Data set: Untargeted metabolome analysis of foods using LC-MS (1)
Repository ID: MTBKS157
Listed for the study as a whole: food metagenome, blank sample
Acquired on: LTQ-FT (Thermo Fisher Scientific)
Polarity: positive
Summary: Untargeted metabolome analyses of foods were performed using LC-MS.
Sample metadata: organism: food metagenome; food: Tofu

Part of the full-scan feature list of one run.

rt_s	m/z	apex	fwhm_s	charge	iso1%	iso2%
675	748.639	7.1e4	41	-	-	-
675	999.052	6.0e4	7	1	75	-
675	675.748	5.8e4	42	-	-	-
675	424.957	5.7e4	10	-	-	-
675	394.605	5.6e4	10	-	-	-
675	1198.736	5.2e4	12	1	55	-
675	1348.910	4.4e4	34	-	-	-
675	460.369	4.2e4	10	-	-	-
675	966.117	4.1e4	36	-	-	-
675	482.099	4.1e4	37	-	-	-
675	483.071	4.0e4	33	-	-	-
675	518.835	4.0e4	39	-	-	-
675	915.592	4.0e4	7	-	-	-
675	1282.696	3.7e4	7	-	-	-
675	559.447	3.5e4	37	-	-	-
675	502.220	3.4e4	12	-	-	-
675	450.504	3.1e4	41	-	-	-
675	559.883	2.8e4	31	-	-	-
675	840.139	2.7e4	36	-	-	-
675	520.336	2.7e4	34	-	-	-
675	745.536	2.7e4	31	-	-	-
675	480.169	2.6e4	44	-	-	-
675	517.343	2.5e4	41	-	-	-
675	480.810	2.4e4	41	-	-	-
675	900.620	2.4e4	9	-	-	-
675	1325.675	2.4e4	7	-	-	-
675	516.229	2.2e4	39	-	-	-
675	368.299	2.2e4	10	-	-	-
676	612.644	9.9e4	39	-	-	-
676	236.080	9.8e4	8	-	-	-
676	1198.234	9.6e4	12	-	-	-
676	747.084	7.9e4	39	-	-	-
676	562.070	7.9e4	41	-	-	-
676	1439.397	7.9e4	15	1	40	-
676	386.205	7.7e4	6	-	-	-
676	677.020	7.5e4	39	-	-	-
676	959.672	7.5e4	42	-	-	-
676	560.319	7.2e4	37	-	-	-
676	863.081	6.4e4	8	-	-	-
676	1164.240	6.1e4	8	2	104	-
676	873.611	5.7e4	8	-	-	-
676	789.088	5.7e4	12	-	-	-
676	673.218	5.5e4	39	-	-	-
676	847.064	5.4e4	37	-	-	-
676	1206.722	5.4e4	10	2	104	-
676	1114.775	5.3e4	12	2	85	-
676	236.078	5.0e4	8	-	-	-
676	674.480	4.7e4	37	-	-	-
676	479.848	4.0e4	36	-	-	-
676	613.689	4.0e4	37	-	-	-
676	671.960	3.9e4	41	-	-	-
676	465.041	3.8e4	12	-	-	-
676	1240.717	3.8e4	10	2	109	-
676	1343.872	3.6e4	33	-	-	-
676	560.756	3.4e4	37	-	-	-
676	480.489	3.4e4	37	-	-	-
676	1149.269	3.0e4	12	-	-	-
676	751.769	3.0e4	33	-	-	-
676	844.082	2.9e4	24	-	-	-
676	750.984	2.3e4	27	-	-	-
676	481.777	2.2e4	34	-	-	-
676	450.786	2.2e4	27	-	-	-
676	564.275	2.2e4	36	-	-	-
678	1122.259	1.0e5	6	2	72	-
678	613.832	9.8e4	6	-	-	-
678	690.558	9.6e4	8	-	-	-
678	1080.278	8.9e4	6	-	-	-
678	967.416	8.0e4	39	-	-	-
678	1114.273	7.9e4	12	1	57	-
678	552.454	6.2e4	9	-	-	-
678	563.833	5.7e4	39	-	-	-
678	1080.781	5.3e4	8	1	49	-
678	1072.293	4.9e4	13	2	104	-
678	481.132	4.8e4	44	-	-	-
678	845.074	4.5e4	36	-	-	-
678	424.968	4.5e4	41	-	-	-
678	1165.741	4.4e4	10	-	-	-
678	460.377	3.7e4	22	-	-	-
678	847.107	3.7e4	8	-	-	-
678	1413.395	3.5e4	9	-	-	-
679	691.218	1.0e5	12	-	-	-
679	875.196	9.5e4	7	1	30	-
679	728.283	7.1e4	9	1	27	-
679	1030.312	6.3e4	13	-	-	-
679	394.617	5.3e4	18	-	-	-
679	689.166	5.3e4	21	-	-	-
679	541.174	4.3e4	8	-	-	-
679	709.186	3.9e4	19	-	-	-
679	1030.811	3.9e4	9	-	-	-
679	141.041	3.7e4	6	-	-	-
679	939.342	3.3e4	6	-	-	-
679	617.169	3.0e4	21	-	-	-
679	520.713	2.6e4	34	-	-	-
679	564.717	2.3e4	10	-	-	-
679	1400.890	2.3e4	7	-	-	-
679	539.590	2.2e4	13	-	-	-
681	613.843	9.9e4	10	-	-	-
681	690.573	9.9e4	7	-	-	-
681	1371.311	9.8e4	9	1	64	22
681	1371.912	9.5e4	7	1	44	-
681	1223.374	8.8e4	9	1	44	-
681	789.222	7.6e4	12	-	-	-
681	552.462	6.6e4	9	-	-	-
681	424.973	5.2e4	7	-	-	-
681	1085.346	4.5e4	6	1	47	-
681	859.222	4.4e4	9	-	-	-
681	1408.377	4.4e4	7	2	104	-
681	460.386	4.2e4	21	-	-	-
681	502.238	4.0e4	20	-	-	-
681	1207.397	4.0e4	7	-	-	-
681	1363.422	3.9e4	6	2	117	-
681	754.285	3.5e4	4	-	-	-
681	1104.890	3.5e4	7	-	-	-
681	1209.860	2.9e4	7	-	-	-
681	1355.341	2.9e4	6	-	-	-
681	368.311	2.5e4	12	-	-	-
682	1067.277	1.0e5	7	2	66	-
682	439.142	8.8e4	9	-	-	-
682	1465.509	8.1e4	6	1	69	-
682	651.246	7.7e4	13	-	-	-
682	1429.371	7.2e4	9	1	74	63
682	506.179	7.1e4	4	-	-	-
682	1112.230	6.2e4	6	2	93	-
682	541.174	5.7e4	4	-	-	-
682	1104.744	5.3e4	7	2	100	-
682	780.110	4.0e4	9	-	-	-
682	837.078	3.8e4	6	-	-	-
682	1246.323	2.8e4	9	-	-	-
684	853.052	6.0e4	7	-	-	-
684	855.049	5.2e4	7	-	-	-
684	1105.367	3.7e4	6	-	-	-
684	1290.889	2.5e4	9	2	124	-
685	325.113	9.3e4	7	-	-	-
685	1283.292	7.7e4	7	1	68	73
685	973.326	7.1e4	9	1	36	-
685	705.143	6.3e4	6	-	-	-
685	690.538	5.4e4	9	-	-	-
685	613.813	5.2e4	6	-	-	-
685	813.300	5.1e4	9	-	-	-
685	343.123	4.2e4	6	-	-	-
685	1267.319	3.9e4	6	1	58	43
685	543.104	3.5e4	6	-	-	-
685	552.432	3.3e4	9	-	-	-
685	580.208	3.2e4	6	-	-	-
686	617.066	9.7e4	9	-	-	-
686	417.161	9.7e4	9	1	14	-
686	811.273	6.8e4	13	1	31	-
686	921.332	4.0e4	10	-	-	-
686	613.850	3.4e4	14	-	-	-
686	1303.457	3.4e4	9	-	-	-
686	1061.321	3.4e4	9	-	-	-
686	1422.506	2.6e4	12	1	46	-
688	959.288	8.4e4	9	1	35	16
688	506.209	8.3e4	8	1	19	-
688	1121.239	5.9e4	15	1	44	39
688	619.063	4.8e4	7	-	-	-
688	610.220	4.1e4	10	1	31	-
688	786.289	4.1e4	12	1	25	-
688	1304.439	3.9e4	8	-	-	-
688	1188.430	3.2e4	12	-	-	-
688	943.313	2.9e4	6	-	-	-
688	1105.265	2.9e4	8	-	-	-
688	566.230	2.6e4	9	-	-	-
690	1260.452	9.7e4	9	1	52	22
690	520.224	5.4e4	11	-	-	-
690	1047.247	5.2e4	11	1	39	-
690	580.210	3.7e4	6	-	-	-
690	1141.404	3.2e4	11	-	-	-
690	489.193	2.1e4	8	-	-	-
691	522.204	9.9e4	14	1	19	-
691	1142.386	8.1e4	9	1	44	-
691	1026.376	5.3e4	14	1	40	-
691	1274.468	4.7e4	8	1	64	-
691	638.251	4.2e4	12	-	-	-
691	789.231	2.3e4	14	-	-	-
693	432.171	8.6e4	8	1	19	-
693	594.208	8.4e4	11	1	20	-
693	1128.410	3.4e4	9	-	-	-
693	688.243	2.8e4	11	-	-	-
693	243.184	2.6e4	9	-	-	-
693	1381.063	2.5e4	19	-	-	-
693	552.451	2.4e4	11	-	-	-
694	861.311	8.6e4	17	1	34	9
694	690.525	3.0e4	8	-	-	-
694	680.274	2.4e4	11	1	34	-
696	1318.459	4.2e4	11	1	48	30
696	476.198	3.2e4	16	-	-	-
696	1186.413	2.9e4	8	1	31	-
696	735.252	2.5e4	5	1	37	-
696	844.295	2.5e4	13	-	-	-
697	899.268	4.6e4	16	1	37	-
697	564.214	3.1e4	11	-	-	-
697	699.210	2.8e4	16	1	39	-
699	699.231	7.0e4	14	1	23	-
699	695.274	4.3e4	11	1	22	-
699	258.110	3.6e4	24	-	-	-
699	713.224	3.0e4	14	1	33	-
700	534.204	5.8e4	11	1	16	-
700	735.255	5.0e4	10	1	22	-
700	1008.366	2.3e4	10	-	-	-
